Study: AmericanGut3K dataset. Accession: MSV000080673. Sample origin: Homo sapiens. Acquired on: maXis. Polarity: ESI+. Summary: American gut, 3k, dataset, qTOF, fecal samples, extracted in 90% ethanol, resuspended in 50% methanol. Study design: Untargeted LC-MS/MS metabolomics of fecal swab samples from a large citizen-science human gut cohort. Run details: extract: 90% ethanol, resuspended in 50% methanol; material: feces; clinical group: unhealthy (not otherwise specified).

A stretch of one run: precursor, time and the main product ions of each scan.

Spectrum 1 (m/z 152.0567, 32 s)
strong (>30%): 152.0548
medium (5-30%): 89.0583 110.0133 135.0290 141.9823
weak (<5%): 96.0500 110.0318 127.0886 128.0458 128.9862 129.9823

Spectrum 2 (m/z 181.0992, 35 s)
strong (>30%): 181.0960
medium (5-30%): 75.0624 84.0428 103.0385 113.9567 133.0208 136.0800 139.9610 141.9595 147.0131 147.0592 155.1732 163.0806 164.0906 165.0776 167.0457 172.1294 172.9592

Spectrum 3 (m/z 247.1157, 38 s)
strong (>30%): 247.1141
medium (5-30%): 84.0447 98.0236 130.0507 130.0846 154.0445 157.0631 174.1030 175.1099 183.0619 183.1091 184.1368 201.1054 202.1082 220.0249 228.1166 236.9722 238.1230

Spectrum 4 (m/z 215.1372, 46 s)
strong (>30%): 116.0692 215.1383
medium (5-30%): 117.0732
weak (<5%): 85.0611 86.0964 102.0618 118.0866 126.0927 139.0880 145.0083 151.0736 171.1512 182.8001 184.0937 204.0025 204.9743

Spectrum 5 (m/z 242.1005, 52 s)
strong (>30%): 242.1020
medium (5-30%): 112.0410 122.9098 123.0918 139.0403 140.0756 153.0495 183.1504 196.1401 214.1489 219.0451 231.0715 240.0981
weak (<5%): 196.0286 200.1011

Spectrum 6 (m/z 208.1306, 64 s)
strong (>30%): 128.0501 146.0598 208.1337
medium (5-30%): 87.0420 101.0589 103.0750 108.0819 129.1015 147.0626 152.0650 163.1002 165.0713 173.0138 186.0001 187.1170 190.0099 190.0498 199.0684

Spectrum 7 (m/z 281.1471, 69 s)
strong (>30%): 136.0742 182.0790
medium (5-30%): 124.0141 137.0788 174.0596 176.1147 176.9680 187.1025 189.0067 218.1152 250.1338 250.9355 253.0183 256.9040 257.8955 257.9567 279.1699 281.1468

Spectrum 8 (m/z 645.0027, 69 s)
strong (>30%): 177.0475 317.1274 323.1404 400.0921 414.0906 461.8487 474.9042 488.5803 526.8828 555.1033 642.9940

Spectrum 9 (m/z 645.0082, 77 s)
strong (>30%): 244.7755 318.0459 375.2012 391.0125 438.8650 443.2848 447.7375 457.0244 461.9202 464.8883 521.7531 538.8311 539.0377 549.3085 550.0788 556.7866 622.0206

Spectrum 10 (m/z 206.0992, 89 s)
strong (>30%): 146.0593 188.0700
medium (5-30%): 118.0635 132.0791 144.0786 189.0735
weak (<5%): 117.0593 130.0631 143.0688 143.9933 144.0457 147.0656 159.0901 165.1132 170.0622 172.9552 177.1120 188.8794

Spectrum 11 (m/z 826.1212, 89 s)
strong (>30%): 622.0258
medium (5-30%): 188.0684 205.0718 205.0990 209.1075 324.1650 371.9748 559.1119 569.4648 584.4841 623.0045 623.0440 644.0155 681.9809 734.7490 759.9861 768.4552 810.1743

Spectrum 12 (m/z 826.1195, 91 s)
strong (>30%): 188.0700 622.0273
medium (5-30%): 146.0638 205.0923 206.0966 206.9968 245.9385 289.9449 393.9721 409.9427 539.9854 546.2422 549.3424 623.0235 624.0248 636.0174 696.9760 735.1093
